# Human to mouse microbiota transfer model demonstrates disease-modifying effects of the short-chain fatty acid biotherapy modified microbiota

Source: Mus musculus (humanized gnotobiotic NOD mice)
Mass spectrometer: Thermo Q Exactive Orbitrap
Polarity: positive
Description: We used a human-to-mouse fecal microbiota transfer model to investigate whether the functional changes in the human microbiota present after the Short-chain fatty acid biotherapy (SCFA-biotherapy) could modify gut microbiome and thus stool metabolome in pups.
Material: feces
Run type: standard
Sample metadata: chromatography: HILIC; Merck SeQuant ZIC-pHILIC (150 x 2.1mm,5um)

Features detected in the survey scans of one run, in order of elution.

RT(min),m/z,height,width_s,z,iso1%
14.11,280.0926,2.0e5,13,-,-
14.11,227.1526,1.1e5,23,-,-
14.11,285.7431,1.1e5,25,-,-
14.13,212.0787,2.7e5,7,-,-
14.13,340.3165,1.5e5,11,-,-
14.13,212.1760,1.2e5,31,-,-
14.13,196.0818,1.0e5,65,-,-
14.14,213.1781,1.4e5,30,-,-
14.14,227.1390,9.5e4,12,-,-
14.16,198.0978,5.2e5,14,-,-
14.16,163.0606,1.3e5,13,-,-
14.16,307.2132,1.2e5,30,-,-
14.16,193.0954,1.2e5,19,-,-
14.16,113.0711,9.7e4,37,-,-
14.16,302.0716,9.2e4,16,-,-
14.17,180.0872,4.7e5,13,-,-
14.17,212.0620,3.2e5,13,-,-
14.17,212.1354,2.4e5,5,-,-
14.17,145.0499,2.3e5,14,-,-
14.17,233.0636,2.3e5,23,-,-
14.17,340.1914,2.3e5,22,-,-
14.17,127.0392,1.8e5,8,-,-
14.17,212.0139,1.1e5,28,-,-
14.19,174.1606,3.2e5,20,-,-
14.19,186.9126,1.6e5,70,-,-
14.19,244.0795,1.6e5,20,-,-
14.21,88.0756,1.9e5,15,-,-
14.21,117.0660,1.4e5,42,-,-
14.21,453.4101,1.3e5,19,-,-
14.21,340.2046,1.3e5,7,-,-
14.22,160.1336,1.9e5,26,-,-
14.22,116.0021,1.3e5,15,-,-
14.24,480.8525,1.3e5,73,-,-
14.27,334.8655,2.5e5,104,-,-
14.35,244.2022,3.7e5,67,-,-
14.35,88.0757,1.8e5,26,-,-
14.35,169.0476,1.6e5,39,-,-
14.35,302.5655,1.4e5,11,-,-
14.35,203.1073,1.2e5,44,-,-
14.35,702.4955,1.1e5,12,-,-
14.35,626.8336,9.7e4,5,-,-
14.35,159.1128,8.9e4,15,-,-
14.37,212.0581,2.9e5,12,-,-
14.37,340.1891,1.9e5,7,-,-
14.38,340.2942,2.1e5,16,-,-
14.40,372.2496,1.3e5,14,-,-
14.40,816.7817,1.2e5,11,-,-
14.41,333.0599,5.3e5,15,-,-
14.41,137.0460,3.1e5,23,-,-
14.41,362.2418,1.5e5,33,-,-
14.41,324.8596,9.7e4,7,-,-
14.43,340.2263,2.5e5,27,-,-
14.43,277.7314,1.4e5,47,-,-
14.43,217.0717,1.2e5,19,-,-
14.43,190.0714,1.1e5,8,-,-
14.43,154.0501,9.4e4,12,-,-
14.43,166.1081,9.0e4,4,-,-
14.45,308.8864,4.4e5,328,-,-
14.45,89.1074,3.2e5,86,-,-
14.45,219.0479,3.0e5,12,-,-
14.45,136.0395,1.5e5,19,-,-
14.45,270.8957,1.1e5,21,-,-
14.45,256.1656,1.0e5,15,-,-
14.45,149.1177,1.0e5,9,-,-
14.46,340.1795,1.5e5,13,-,-
14.46,502.8321,9.8e4,8,-,-
14.46,184.1451,8.9e4,49,-,-
14.48,355.0414,1.6e5,16,-,-
14.48,317.1720,1.1e5,14,-,-
14.48,87.0783,1.0e5,9,-,-
14.49,474.8062,1.1e5,6,-,-
14.49,679.4516,9.4e4,32,-,-
14.49,626.8320,9.3e4,9,-,-
14.51,217.1583,5.0e5,11,-,-
14.51,217.1643,5.0e5,10,-,-
14.51,217.0449,2.2e5,17,-,-
14.51,340.3275,2.0e5,16,-,-
14.51,146.9258,1.2e5,16,-,-
14.53,440.8299,2.6e5,89,-,-
14.53,111.0442,1.1e5,22,-,-
14.53,608.7954,9.7e4,24,-,-
14.54,115.0503,2.6e5,12,-,-
14.54,212.0611,2.3e5,7,-,-
14.54,157.0976,1.8e5,15,-,-
14.54,212.1362,1.6e5,6,-,-
14.54,175.1195,1.5e5,15,-,-
14.54,158.1654,1.0e5,12,-,-
14.56,331.7558,3.1e5,27,-,-
14.56,200.1037,3.0e5,15,-,-
14.56,102.0551,2.2e5,15,-,-
14.56,87.0792,1.9e5,10,-,-
14.56,113.0711,1.0e5,14,-,-
14.56,92.0425,9.7e4,18,-,-
14.57,238.1434,1.4e5,15,-,-
14.57,120.9403,1.0e5,9,-,-
14.57,132.0662,9.8e4,29,-,-
14.57,226.9370,9.6e4,23,-,-
14.59,156.0894,2.4e5,14,-,-
14.59,340.2942,1.8e5,16,-,-
14.59,396.8686,1.4e5,34,-,-
14.59,186.1857,1.2e5,15,-,-
14.59,442.9021,1.1e5,25,-,-
14.59,357.2835,1.0e5,33,-,-
14.61,102.0915,2.7e5,69,-,-
14.61,158.0924,1.5e5,13,-,-
14.61,194.0333,1.3e5,17,-,-
14.61,215.1758,1.2e5,20,-,-
14.61,164.0296,1.2e5,11,-,-
14.62,178.0590,5.2e5,23,-,-
14.62,157.0741,4.2e5,23,-,-
14.62,352.8763,1.9e5,113,-,-
14.62,480.8216,1.5e5,115,-,-
14.62,313.1762,1.2e5,55,-,-
14.62,326.2804,1.0e5,10,-,-
14.62,104.1071,1.0e5,21,-,-
14.65,374.8580,4.1e5,127,-,-
14.65,156.0903,3.2e5,10,-,-
14.65,302.5649,1.7e5,9,-,-
14.65,217.0892,1.2e5,8,-,-
14.65,228.9016,1.2e5,26,-,-
14.65,259.0257,1.1e5,22,-,-
14.65,121.0689,1.1e5,20,-,-
14.65,209.1549,9.4e4,11,-,-
14.65,156.1277,9.1e4,16,-,-
14.67,212.1168,3.2e5,22,-,-
14.67,277.7316,1.3e5,10,-,-
14.67,456.3522,1.2e5,47,-,-
14.70,156.0665,2.5e5,11,-,-
14.70,732.7974,1.3e5,11,-,-
14.70,111.0748,1.2e5,27,-,-
14.70,208.9389,1.1e5,29,-,-
14.72,418.8491,1.6e5,29,-,-
14.72,103.1230,9.0e4,19,-,-
14.73,156.0637,2.5e5,25,-,-
14.73,184.1449,9.6e4,9,-,-
14.75,131.1626,2.9e5,30,-,-
14.75,343.3074,2.4e5,39,-,-
14.75,340.3275,2.0e5,5,-,-
14.75,212.0571,2.0e5,4,-,-
14.75,156.0979,2.0e5,4,-,-
14.75,150.0271,1.4e5,87,-,-
14.75,156.0599,1.4e5,26,-,-
14.75,124.0401,9.5e4,7,-,-
14.78,215.0641,1.2e5,13,-,-
14.78,178.9460,9.1e4,15,-,-
14.80,90.0551,3.0e5,77,-,-
14.80,340.3156,1.7e5,15,-,-
14.80,156.0946,1.6e5,10,-,-
14.80,356.8566,1.1e5,24,-,-
14.81,212.0617,2.9e5,9,-,-
14.81,340.1910,2.5e5,9,-,-
14.81,156.0543,2.4e5,11,-,-
14.83,178.1231,1.2e5,49,-,-
14.83,186.9446,1.1e5,5,-,-
14.83,294.2068,1.0e5,29,-,-
14.83,474.8065,1.0e5,8,-,-
14.83,256.0596,9.9e4,19,-,-
14.85,340.2262,2.4e5,17,-,-
14.85,304.2483,1.0e5,31,-,-
14.85,524.8117,9.7e4,20,-,-
14.85,702.4950,9.6e4,10,-,-
14.85,540.7807,9.0e4,16,-,-
14.86,148.0607,2.2e5,16,-,-
14.88,240.1322,9.4e4,11,-,-
14.88,170.1404,9.3e4,22,-,-
14.89,88.0757,1.9e5,12,-,-
14.89,530.8214,1.3e5,5,-,-
14.89,212.0146,9.1e4,46,-,-
14.92,453.2783,1.5e5,17,-,-
14.92,480.8527,1.4e5,25,-,-
14.94,193.0954,9.0e4,31,-,-
14.97,212.1354,1.1e5,12,-,-
14.99,120.9724,1.1e5,46,-,-
15.00,212.1168,3.1e5,82,-,-
15.00,342.2660,1.6e5,18,-,-
15.00,142.1229,1.0e5,38,-,-
15.02,89.0710,4.4e5,24,-,-
15.02,453.4100,1.5e5,9,-,-
15.02,227.1992,1.4e5,32,-,-
15.02,386.1956,1.2e5,11,-,-
15.02,147.0902,1.2e5,12,-,-
15.02,219.0722,9.8e4,8,-,-
15.02,111.0442,9.5e4,15,-,-
15.04,197.0903,2.4e5,11,-,-
15.04,130.0865,1.9e5,20,-,-
15.04,413.7913,1.6e5,28,-,-
15.04,368.8425,1.4e5,8,-,-
15.04,145.0974,1.3e5,69,-,-
15.04,144.1135,1.3e5,11,-,-
15.04,126.0552,1.0e5,26,-,-
15.04,679.4518,9.5e4,23,-,-
15.05,147.1131,2.0e5,15,-,-
15.05,176.1051,1.8e5,12,-,-
15.05,175.0824,1.7e5,7,-,-
15.05,175.1288,1.3e5,14,-,-
15.05,215.1757,1.1e5,20,-,-
15.05,212.1760,1.0e5,17,-,-
15.05,462.8511,9.8e4,32,-,-
15.07,88.0757,2.1e5,12,-,-
15.07,180.0870,1.4e5,18,-,-
